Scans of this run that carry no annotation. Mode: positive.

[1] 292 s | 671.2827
110.067 [10];
116.073 [16];
120.083 [8];
181.065 [8];
183.150 [18];
195.050 [9];
195.114 [8];
211.146 [21];
213.119 [8];
215.144 [9];
217.118 [8];
229.153 [45];
230.155 [8];
244.132 [9];
252.076 [95];
252.121 [8];
253.077 [34];
263.140 [13];
265.119 [10];
268.108 [24];
278.091 [100];
279.095 [15];
296.100 [80];
297.102 [9];
298.145 [10];
312.191 [12];
326.208 [14];
333.135 [7];
360.182 [10];
361.123 [15];
376.194 [7];
425.127 [46];
426.135 [10];
443.136 [16];
444.141 [8];
671.274 [17]

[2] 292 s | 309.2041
132.042 [2];
136.099 [4];
144.082 [6];
148.099 [2];
149.108 [58];
163.123 [12];
164.131 [100];
165.138 [6];
167.058 [2];
175.125 [5];
182.087 [4];
197.109 [12];
250.131 [3];
251.139 [3];
252.149 [4];
264.112 [2];
264.155 [3];
266.165 [6];
267.118 [2];
276.144 [7];
278.125 [6];
279.134 [3];
294.160 [30];
309.203 [10]

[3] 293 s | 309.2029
94.067 [2];
119.050 [2];
122.083 [3];
130.066 [2];
132.071 [3];
136.075 [9];
136.098 [3];
144.080 [6];
149.108 [63];
163.123 [7];
164.131 [100];
165.138 [11];
175.125 [3];
195.094 [2];
197.112 [2];
226.132 [3];
237.130 [3];
252.111 [2];
252.149 [4];
266.164 [13];
276.149 [5];
278.127 [3];
279.135 [2];
294.159 [27]

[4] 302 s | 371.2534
84.085 [5];
88.038 [7];
96.047 [7];
114.054 [5];
115.085 [5];
120.083 [6];
129.106 [7];
133.063 [10];
136.094 [10];
147.121 [6];
160.058 [12];
169.079 [25];
169.107 [5];
170.078 [5];
177.137 [18];
178.141 [10];
183.152 [5];
185.069 [9];
197.109 [7];
208.033 [5];
211.126 [100];
212.129 [21];
213.124 [13];
214.127 [6];
229.053 [5];
229.133 [5];
236.082 [8];
252.151 [5];
254.157 [5];
275.106 [6];
278.126 [6];
281.136 [10];
306.119 [7];
315.672 [7];
324.132 [8];
325.169 [7]

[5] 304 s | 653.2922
110.070 [4];
116.070 [10];
120.082 [6];
126.052 [4];
129.105 [4];
156.077 [7];
183.147 [4];
199.108 [4];
209.091 [4];
211.145 [12];
212.078 [4];
213.067 [6];
213.117 [4];
215.061 [4];
217.118 [52];
218.117 [6];
229.155 [8];
230.107 [5];
244.129 [6];
251.148 [4];
281.129 [9];
296.102 [63];
296.152 [6];
297.104 [9];
298.105 [4];
298.157 [6];
303.183 [6];
324.097 [100];
325.101 [24];
326.201 [10];
327.204 [5];
329.179 [4];
398.205 [4];
437.183 [20];
438.188 [5];
443.231 [4]

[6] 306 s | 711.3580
116.070 [15];
120.085 [12];
129.103 [9];
130.067 [9];
144.070 [10];
183.151 [92];
184.157 [10];
195.113 [10];
201.128 [9];
211.144 [74];
212.146 [15];
213.123 [10];
215.138 [9];
229.155 [70];
230.157 [13];
231.118 [9];
245.089 [10];
245.121 [11];
266.134 [11];
280.145 [14];
282.154 [9];
291.086 [25];
312.722 [10];
326.207 [47];
327.211 [19];
337.229 [9];
358.162 [100];
359.163 [56];
360.190 [12];
386.159 [53];
387.161 [11];
396.298 [10];
406.263 [24];
407.277 [15];
483.214 [14];
686.296 [9]

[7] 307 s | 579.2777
86.096 [6];
117.072 [4];
129.102 [9];
136.079 [5];
183.050 [4];
185.167 [5];
195.116 [6];
209.098 [6];
217.085 [5];
217.127 [5];
226.152 [4];
229.153 [7];
235.104 [16];
263.135 [4];
280.142 [8];
285.111 [4];
296.178 [4];
306.219 [5];
325.239 [11];
334.186 [5];
335.154 [6];
337.221 [5];
350.169 [4];
353.168 [5];
360.193 [5];
382.168 [21];
383.177 [7];
399.234 [4];
432.210 [55];
432.286 [7];
433.210 [11];
434.226 [5];
485.301 [4];
485.722 [4];
516.740 [4];
579.277 [100]

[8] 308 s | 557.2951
84.083 [11];
116.073 [9];
120.082 [13];
126.054 [14];
129.102 [18];
136.076 [7];
146.059 [10];
167.066 [9];
170.117 [23];
181.131 [7];
185.071 [7];
195.113 [8];
212.082 [8];
218.126 [7];
229.157 [12];
235.117 [7];
237.122 [7];
255.164 [8];
263.139 [100];
264.120 [31];
264.133 [20];
265.114 [10];
280.145 [54];
281.144 [22];
282.151 [7];
292.103 [16];
293.106 [7];
295.165 [28];
296.163 [12];
308.137 [10];
309.137 [14];
314.194 [7];
360.190 [89];
361.192 [12];
362.199 [9];
503.305 [7]

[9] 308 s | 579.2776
84.049 [10];
91.061 [6];
110.070 [7];
116.073 [8];
120.080 [10];
126.055 [7];
129.103 [8];
158.065 [8];
174.058 [8];
183.149 [8];
188.069 [7];
201.123 [8];
221.131 [11];
225.158 [7];
227.102 [6];
235.105 [10];
244.169 [11];
263.140 [18];
280.144 [7];
285.121 [8];
298.137 [7];
299.191 [7];
314.163 [6];
325.131 [8];
325.235 [30];
326.241 [11];
335.161 [6];
352.177 [7];
355.164 [8];
360.190 [15];
382.175 [18];
383.176 [9];
406.159 [7];
432.207 [76];
433.211 [16];
579.276 [100]

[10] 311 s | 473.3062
84.085 [6];
126.052 [9];
129.103 [9];
133.063 [6];
138.052 [7];
147.071 [8];
149.077 [7];
155.085 [9];
159.090 [6];
163.085 [6];
167.062 [9];
168.071 [7];
185.074 [10];
186.076 [7];
195.054 [9];
196.063 [7];
197.125 [6];
213.067 [14];
215.119 [9];
217.129 [9];
223.069 [7];
224.078 [6];
229.154 [6];
243.081 [8];
252.073 [7];
264.079 [7];
272.114 [5];
311.121 [7];
327.275 [5];
329.187 [6];
330.123 [73];
331.126 [22];
358.111 [7];
381.149 [6];
471.377 [6];
473.308 [100]

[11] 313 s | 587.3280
84.043 [29];
108.043 [24];
116.070 [21];
126.055 [35];
129.105 [31];
134.064 [24];
142.026 [25];
151.087 [47];
166.026 [18];
183.148 [19];
184.042 [33];
189.140 [22];
206.024 [49];
215.143 [23];
228.133 [31];
229.152 [20];
231.054 [27];
231.115 [22];
249.063 [73];
256.132 [27];
263.136 [37];
281.165 [100];
309.159 [35];
314.130 [29];
336.250 [81];
337.262 [25];
361.297 [20];
393.969 [19];
416.215 [25];
441.251 [24];
452.244 [51];
459.269 [20];
476.005 [21];
477.266 [25];
495.286 [20];
558.012 [59]

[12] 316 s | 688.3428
87.100 [2];
101.073 [4];
116.072 [11];
120.082 [3];
156.078 [3];
182.100 [2];
183.149 [45];
184.155 [6];
211.145 [51];
212.147 [4];
229.155 [12];
240.075 [3];
244.123 [3];
244.177 [2];
250.061 [4];
263.136 [4];
268.070 [12];
273.125 [3];
308.133 [2];
317.139 [2];
326.207 [26];
327.210 [2];
335.150 [100];
336.152 [17];
337.159 [4];
360.193 [3];
363.144 [49];
364.144 [17];
365.150 [2];
376.183 [3];
402.208 [2];
418.072 [2];
460.197 [13];
461.193 [7];
496.388 [3];
656.298 [2]

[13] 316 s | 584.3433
130.062 [13];
153.103 [15];
156.071 [12];
158.061 [15];
169.075 [20];
169.131 [16];
183.149 [15];
185.070 [13];
195.149 [16];
197.170 [13];
211.181 [48];
212.176 [12];
215.137 [67];
223.143 [19];
229.139 [34];
230.136 [15];
243.150 [38];
245.088 [14];
253.133 [12];
271.132 [14];
297.126 [60];
298.127 [17];
324.206 [100];
326.136 [12];
326.192 [13];
342.216 [31];
344.167 [12];
360.191 [18];
370.203 [13];
377.157 [14];
378.166 [15];
416.180 [14];
437.275 [33];
558.021 [34];
566.331 [29];
567.339 [15]

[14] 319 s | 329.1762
91.054 [58];
104.018 [21];
105.076 [18];
123.045 [17];
124.990 [18];
132.050 [32];
141.055 [71];
143.038 [37];
146.052 [27];
150.060 [59];
153.019 [18];
154.033 [17];
155.056 [20];
159.009 [17];
161.047 [27];
166.064 [27];
172.043 [21];
173.044 [19];
175.076 [21];
177.021 [35];
180.080 [29];
183.074 [43];
186.022 [17];
189.023 [18];
189.087 [39];
190.052 [42];
204.029 [41];
207.087 [25];
226.110 [100];
233.097 [16];
235.115 [27];
245.084 [66];
246.090 [22];
263.095 [87];
281.101 [56];
326.161 [18]

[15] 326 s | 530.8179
103.898 [20];
111.095 [18];
116.068 [31];
120.083 [18];
130.101 [24];
136.080 [18];
143.084 [34];
159.090 [34];
174.130 [23];
181.100 [27];
184.173 [23];
185.164 [35];
187.117 [21];
212.158 [21];
215.137 [100];
216.139 [33];
217.134 [19];
224.110 [18];
228.107 [19];
229.179 [23];
232.166 [20];
236.097 [19];
263.096 [21];
263.141 [22];
264.131 [19];
310.098 [18];
313.129 [19];
327.174 [20];
333.163 [21];
357.161 [21];
358.189 [21];
374.165 [22];
404.226 [19];
448.731 [19];
499.215 [18];
527.303 [18]

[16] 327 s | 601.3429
95.109 [18];
106.066 [18];
109.075 [15];
126.055 [66];
134.059 [38];
142.022 [36];
151.087 [41];
166.026 [53];
184.039 [70];
206.020 [56];
207.028 [19];
231.051 [27];
232.028 [19];
232.045 [19];
244.128 [17];
249.061 [93];
250.067 [26];
308.262 [22];
309.254 [19];
314.153 [17];
332.257 [21];
343.182 [16];
350.265 [100];
351.271 [34];
359.278 [18];
373.146 [16];
375.296 [36];
430.228 [48];
431.226 [15];
448.241 [36];
466.259 [28];
473.276 [49];
474.276 [26];
491.295 [22];
509.169 [18];
509.303 [22]

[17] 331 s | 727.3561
86.059 [2];
116.070 [15];
124.085 [2];
126.052 [2];
151.089 [2];
183.148 [50];
184.150 [6];
211.144 [63];
212.148 [12];
218.127 [2];
229.154 [7];
230.160 [3];
257.153 [3];
261.073 [4];
274.181 [4];
284.121 [3];
289.077 [4];
307.084 [12];
308.089 [3];
326.204 [29];
327.211 [7];
337.209 [2];
341.174 [3];
374.160 [100];
375.163 [33];
376.165 [3];
402.155 [43];
402.211 [3];
403.156 [21];
404.151 [4];
444.279 [2];
499.208 [8];
500.205 [3];
510.321 [2];
612.288 [3];
725.535 [5]

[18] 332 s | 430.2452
82.985 [49];
83.058 [62];
97.102 [44];
101.072 [96];
102.055 [83];
110.071 [80];
118.087 [61];
123.119 [51];
128.066 [56];
130.063 [62];
133.063 [90];
143.081 [96];
144.043 [59];
155.079 [52];
159.090 [93];
167.128 [44];
169.063 [47];
170.056 [50];
171.061 [48];
183.111 [84];
185.068 [46];
215.146 [64];
218.130 [57];
225.101 [46];
227.112 [46];
229.114 [100];
243.136 [49];
246.125 [60];
270.150 [56];
270.180 [56];
271.142 [69];
281.093 [50];
343.191 [47];
351.244 [53];
374.203 [59];
387.242 [56]

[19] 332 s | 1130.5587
86.097 [9];
143.116 [5];
155.082 [9];
183.146 [11];
185.095 [10];
211.144 [10];
211.182 [6];
213.088 [27];
214.092 [7];
215.080 [6];
230.078 [6];
230.109 [8];
239.177 [7];
245.183 [17];
247.108 [47];
248.113 [12];
258.106 [8];
268.164 [5];
270.107 [8];
275.102 [100];
276.104 [12];
309.151 [5];
316.168 [6];
355.192 [8];
358.140 [15];
383.185 [6];
388.183 [13];
406.197 [41];
423.224 [7];
428.211 [19];
480.244 [6];
487.184 [8];
595.276 [7];
618.277 [17];
619.270 [7];
731.355 [8]

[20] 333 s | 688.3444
116.071 [11];
183.149 [90];
184.152 [11];
211.144 [83];
212.146 [11];
229.154 [15];
230.159 [2];
250.061 [11];
251.063 [3];
268.071 [31];
269.074 [5];
326.206 [32];
327.209 [5];
335.150 [100];
336.153 [23];
337.155 [6];
363.144 [73];
364.147 [18];
365.149 [3];
460.196 [23];
461.198 [8];
573.274 [3]

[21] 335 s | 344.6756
77.041 [4];
84.080 [4];
97.069 [7];
105.033 [41];
110.072 [13];
115.089 [4];
116.071 [30];
130.062 [4];
146.036 [4];
194.080 [5];
197.072 [4];
201.142 [5];
213.091 [4];
222.061 [5];
223.065 [4];
227.090 [4];
231.120 [6];
232.134 [6];
240.076 [7];
242.162 [4];
250.060 [38];
251.061 [10];
251.088 [4];
266.164 [4];
267.085 [16];
268.071 [66];
269.072 [12];
292.102 [4];
293.103 [8];
295.179 [4];
307.157 [5];
310.200 [4];
335.149 [100];
335.200 [5];
336.153 [21];
337.150 [9]

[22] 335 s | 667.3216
159.086 [4];
163.169 [4];
167.057 [9];
182.093 [4];
185.072 [7];
208.114 [4];
213.067 [10];
214.168 [4];
229.162 [7];
230.114 [5];
244.122 [5];
263.136 [16];
264.113 [99];
265.115 [26];
292.106 [100];
293.112 [32];
294.115 [4];
297.141 [4];
332.126 [5];
345.201 [5];
352.203 [6];
360.189 [20];
364.184 [5];
406.185 [4];
453.192 [7];
454.169 [7];
457.225 [5];
463.722 [4];
473.676 [5];
510.721 [4];
563.838 [4];
622.033 [8];
663.437 [6];
664.393 [5];
664.447 [6];
665.423 [4]

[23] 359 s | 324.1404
77.035 [4];
93.069 [8];
101.123 [3];
123.077 [5];
123.114 [9];
124.115 [5];
125.043 [4];
129.137 [4];
132.982 [4];
140.049 [10];
150.081 [4];
167.060 [64];
167.095 [4];
168.063 [13];
173.132 [4];
179.155 [4];
185.071 [93];
186.072 [11];
194.071 [4];
195.055 [25];
196.062 [5];
200.058 [4];
212.082 [16];
213.067 [35];
214.066 [6];
224.079 [5];
233.180 [4];
235.126 [4];
248.178 [4];
255.058 [4];
261.761 [3];
262.131 [23];
264.142 [7];
277.133 [4];
280.143 [100];
281.145 [11]

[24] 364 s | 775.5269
102.053 [3];
136.075 [3];
157.042 [3];
167.092 [3];
168.132 [3];
205.114 [3];
219.044 [3];
247.167 [3];
280.137 [3];
287.107 [3];
296.697 [3];
299.170 [3];
309.969 [3];
328.131 [3];
337.063 [3];
375.237 [3];
399.117 [4];
404.100 [3];
408.656 [3];
448.243 [3];
452.182 [4];
453.191 [4];
501.683 [3];
533.236 [3];
556.770 [3];
571.296 [3];
582.765 [3];
645.340 [3];
648.332 [3];
675.781 [3];
717.368 [3];
757.606 [3];
757.842 [3];
764.873 [3];
765.883 [3];
775.527 [100]

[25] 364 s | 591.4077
85.882 [6];
86.098 [5];
116.074 [11];
127.072 [5];
129.108 [5];
147.082 [6];
156.104 [5];
162.033 [5];
167.082 [5];
181.129 [5];
188.072 [8];
196.052 [9];
217.111 [6];
226.156 [5];
228.163 [5];
228.196 [6];
229.158 [5];
293.133 [5];
296.147 [7];
312.125 [6];
313.209 [5];
315.197 [8];
318.120 [5];
339.129 [6];
343.701 [6];
346.189 [5];
363.203 [6];
368.177 [6];
374.756 [5];
383.207 [5];
407.227 [6];
434.732 [5];
452.254 [5];
484.172 [5];
564.801 [5];
591.408 [100]

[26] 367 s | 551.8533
84.085 [17];
86.096 [19];
129.102 [53];
130.068 [40];
131.069 [22];
132.081 [28];
136.074 [69];
137.078 [16];
159.091 [100];
170.060 [40];
184.205 [78];
185.165 [34];
213.160 [30];
240.137 [16];
241.139 [20];
249.155 [36];
264.131 [28];
268.164 [17];
277.159 [26];
282.192 [26];
308.171 [17];
326.211 [17];
326.280 [17];
349.220 [20];
368.171 [20];
398.226 [20];
437.230 [23];
441.334 [19];
464.282 [19];
464.317 [22];
479.312 [17];
479.816 [22];
488.323 [20];
534.839 [16];
543.345 [27];
543.846 [48]

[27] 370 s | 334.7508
86.061 [28];
86.084 [2];
87.048 [3];
95.087 [2];
104.068 [3];
110.099 [2];
111.054 [2];
111.080 [5];
112.040 [3];
112.075 [4];
128.064 [2];
130.069 [2];
143.074 [2];
153.102 [38];
154.086 [100];
155.090 [11];
156.093 [3];
160.045 [2];
163.146 [3];
167.061 [3];
171.059 [3];
171.112 [22];
172.097 [45];
177.127 [4];
189.118 [5];
210.011 [3];
238.155 [5];
239.137 [14];
256.169 [3];
257.151 [10];
258.145 [2];
263.111 [2];
274.177 [3];
313.166 [3];
324.190 [4];
331.186 [6]

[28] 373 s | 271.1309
91.057 [38];
96.094 [51];
102.125 [41];
103.051 [42];
111.121 [34];
114.081 [49];
129.108 [39];
133.058 [31];
133.823 [37];
135.986 [31];
147.079 [32];
150.100 [35];
153.006 [35];
153.065 [33];
160.028 [35];
164.048 [50];
164.076 [37];
171.075 [37];
181.073 [58];
181.113 [46];
184.209 [31];
186.220 [100];
187.229 [48];
191.171 [34];
193.100 [37];
197.095 [37];
199.045 [32];
211.098 [35];
211.145 [51];
213.122 [41];
225.074 [34];
226.257 [31];
226.988 [35];
230.083 [38];
239.085 [31];
245.019 [64]

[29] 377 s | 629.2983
95.082 [26];
112.018 [13];
130.065 [100];
131.069 [13];
133.100 [18];
140.034 [31];
145.106 [16];
148.057 [14];
168.065 [15];
173.136 [18];
189.126 [18];
196.093 [12];
229.150 [17];
229.196 [21];
234.111 [47];
234.142 [13];
255.124 [12];
263.098 [17];
271.197 [13];
272.163 [25];
308.136 [17];
335.166 [12];
354.654 [12];
363.167 [23];
366.239 [19];
384.245 [20];
402.251 [20];
409.158 [13];
412.188 [12];
415.856 [16];
469.256 [15];
513.305 [16];
536.909 [13];
561.286 [13];
571.843 [14];
627.413 [12]

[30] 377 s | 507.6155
84.046 [50];
86.096 [77];
96.079 [55];
106.049 [75];
148.065 [64];
149.080 [46];
151.117 [57];
168.082 [47];
169.076 [82];
169.132 [100];
171.116 [47];
184.169 [66];
185.074 [48];
191.075 [85];
200.167 [47];
212.168 [76];
215.142 [70];
228.094 [51];
271.124 [48];
271.190 [55];
272.160 [48];
295.224 [56];
297.164 [71];
308.158 [55];
309.156 [50];
324.183 [48];
344.200 [78];
358.652 [46];
372.196 [57];
400.190 [76];
418.168 [65];
421.299 [48];
423.172 [47];
438.180 [56];
448.529 [57];
479.734 [47]

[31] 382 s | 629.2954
95.084 [8];
97.034 [9];
98.984 [8];
111.077 [15];
121.105 [8];
126.054 [9];
130.065 [100];
131.070 [16];
135.118 [11];
140.033 [20];
155.083 [12];
158.040 [9];
183.152 [8];
189.162 [22];
192.096 [9];
214.046 [14];
215.135 [13];
229.194 [12];
234.115 [29];
235.115 [15];
247.204 [17];
271.196 [8];
297.144 [9];
309.210 [8];
320.187 [8];
337.195 [9];
340.221 [13];
342.205 [17];
358.229 [13];
364.170 [9];
366.243 [12];
383.235 [8];
384.253 [18];
391.202 [8];
402.272 [9];
570.821 [8]

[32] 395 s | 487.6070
98.990 [39];
101.072 [100];
110.074 [37];
115.066 [39];
120.081 [64];
130.065 [53];
143.119 [38];
155.007 [70];
156.071 [46];
157.206 [38];
166.085 [38];
171.142 [40];
185.021 [42];
199.115 [38];
200.173 [42];
210.091 [47];
222.796 [39];
229.120 [40];
232.150 [51];
243.128 [40];
244.133 [56];
252.161 [38];
274.119 [39];
285.126 [60];
285.224 [41];
291.142 [42];
313.277 [62];
327.149 [44];
329.130 [39];
357.150 [40];
359.176 [40];
369.178 [43];
407.989 [44];
434.228 [48];
439.749 [41];
456.245 [40]

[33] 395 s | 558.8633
84.080 [14];
129.102 [54];
130.065 [40];
132.080 [20];
136.075 [100];
142.106 [11];
144.081 [13];
147.046 [14];
159.092 [80];
160.096 [14];
170.059 [23];
181.094 [19];
198.128 [10];
198.222 [46];
216.138 [13];
240.133 [14];
241.137 [14];
246.128 [10];
249.159 [14];
258.161 [19];
263.135 [18];
264.132 [27];
265.132 [13];
278.161 [10];
297.170 [11];
315.188 [10];
360.189 [19];
377.225 [12];
486.821 [12];
501.309 [12];
536.853 [11];
545.369 [11];
550.345 [34];
550.847 [20];
551.871 [15];
558.858 [12]

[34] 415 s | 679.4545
86.094 [3];
96.889 [3];
115.113 [3];
130.090 [3];
134.087 [4];
140.028 [3];
148.084 [3];
177.049 [3];
195.096 [3];
209.119 [3];
215.132 [3];
233.196 [4];
274.929 [3];
291.109 [4];
293.213 [3];
306.699 [3];
308.055 [3];
315.149 [3];
321.229 [3];
325.218 [3];
331.225 [3];
337.268 [3];
361.236 [4];
361.992 [4];
362.681 [3];
365.133 [6];
366.135 [4];
388.855 [3];
411.014 [3];
428.846 [3];
437.160 [3];
520.892 [3];
522.622 [3];
531.768 [3];
677.281 [3];
679.457 [100]

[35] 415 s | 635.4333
106.057 [3];
117.070 [3];
133.088 [2];
146.107 [3];
147.080 [3];
155.145 [3];
164.923 [2];
184.891 [2];
199.104 [3];
230.164 [2];
239.146 [3];
248.078 [2];
249.159 [2];
250.067 [3];
259.115 [4];
271.217 [2];
319.197 [3];
320.077 [3];
321.248 [2];
329.271 [3];
331.210 [3];
334.111 [3];
340.151 [2];
340.246 [3];
365.132 [2];
366.141 [4];
393.160 [3];
407.689 [3];
422.167 [3];
425.263 [2];
438.092 [3];
446.343 [2];
466.194 [3];
556.921 [2];
633.456 [22];
635.433 [100]

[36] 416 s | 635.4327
102.075 [3];
111.079 [3];
126.112 [3];
136.077 [3];
140.136 [3];
178.119 [3];
182.083 [3];
195.113 [3];
211.124 [2];
229.176 [3];
233.127 [4];
234.043 [3];
241.998 [3];
263.098 [2];
295.227 [2];
320.052 [3];
325.211 [2];
327.988 [2];
334.158 [3];
365.130 [4];
366.132 [3];
390.825 [3];
403.170 [3];
437.089 [3];
495.420 [3];
496.186 [3];
497.791 [2];
506.163 [2];
516.750 [3];
531.118 [2];
579.249 [3];
580.819 [3];
612.601 [3];
632.928 [3];
633.458 [15];
635.432 [100]

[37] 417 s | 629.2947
93.068 [8];
98.981 [9];
109.105 [11];
130.064 [100];
131.070 [7];
133.088 [16];
140.033 [8];
141.039 [12];
143.086 [7];
148.125 [8];
156.067 [11];
187.147 [7];
203.183 [7];
221.138 [9];
228.052 [7];
229.192 [8];
232.092 [10];
234.110 [16];
236.130 [10];
243.116 [10];
245.217 [13];
250.171 [7];
256.132 [9];
272.155 [12];
275.119 [8];
284.158 [8];
286.178 [8];
325.215 [8];
340.235 [7];
341.211 [8];
363.162 [14];
366.233 [7];
366.268 [7];
384.245 [18];
402.271 [12];
420.191 [7]

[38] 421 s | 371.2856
87.053 [48];
91.059 [20];
95.089 [24];
96.081 [18];
98.023 [24];
99.007 [46];
107.087 [18];
109.105 [22];
116.039 [44];
117.036 [18];
120.046 [19];
120.074 [19];
133.060 [70];
138.988 [17];
158.928 [18];
158.996 [17];
175.155 [24];
179.147 [18];
186.101 [19];
201.244 [18];
214.998 [19];
231.191 [21];
256.261 [100];
258.968 [18];
267.778 [18];
274.939 [19];
283.120 [21];
291.014 [20];
309.959 [19];
310.130 [18];
319.995 [21];
334.311 [19];
336.170 [21];
349.839 [18];
354.255 [41];
359.237 [27]

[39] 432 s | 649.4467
104.073 [6];
133.085 [7];
134.079 [5];
136.058 [4];
137.131 [4];
149.039 [4];
185.855 [5];
212.104 [7];
213.158 [7];
217.136 [5];
244.125 [6];
267.052 [5];
285.221 [5];
291.071 [7];
309.083 [5];
323.174 [4];
327.223 [9];
328.070 [6];
332.003 [5];
332.177 [4];
335.191 [4];
345.236 [4];
347.185 [5];
350.216 [4];
350.267 [9];
351.267 [4];
375.284 [4];
383.179 [5];
398.751 [4];
405.260 [4];
414.750 [5];
484.675 [5];
542.442 [4];
553.296 [6];
554.300 [6];
649.444 [100]

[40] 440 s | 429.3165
81.032 [6];
83.089 [6];
86.096 [5];
102.095 [6];
108.052 [5];
109.100 [4];
123.122 [6];
133.070 [5];
136.118 [4];
146.052 [6];
151.082 [5];
154.991 [6];
167.079 [7];
181.137 [5];
183.123 [6];
187.041 [5];
195.085 [5];
201.173 [6];
219.106 [5];
222.132 [6];
225.063 [5];
243.122 [5];
297.200 [6];
315.142 [4];
324.318 [14];
325.326 [5];
327.034 [5];
336.195 [5];
340.210 [5];
352.185 [5];
353.175 [5];
366.875 [5];
375.253 [4];
389.161 [5];
407.215 [6];
429.317 [100]

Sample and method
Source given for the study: environmental samples
MS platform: maXis
Preparation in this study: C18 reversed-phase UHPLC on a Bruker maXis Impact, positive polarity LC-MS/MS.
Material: bacterial isolate
Setting: cave
Study: Cave Bacteria Metabolic Profiling
MassIVE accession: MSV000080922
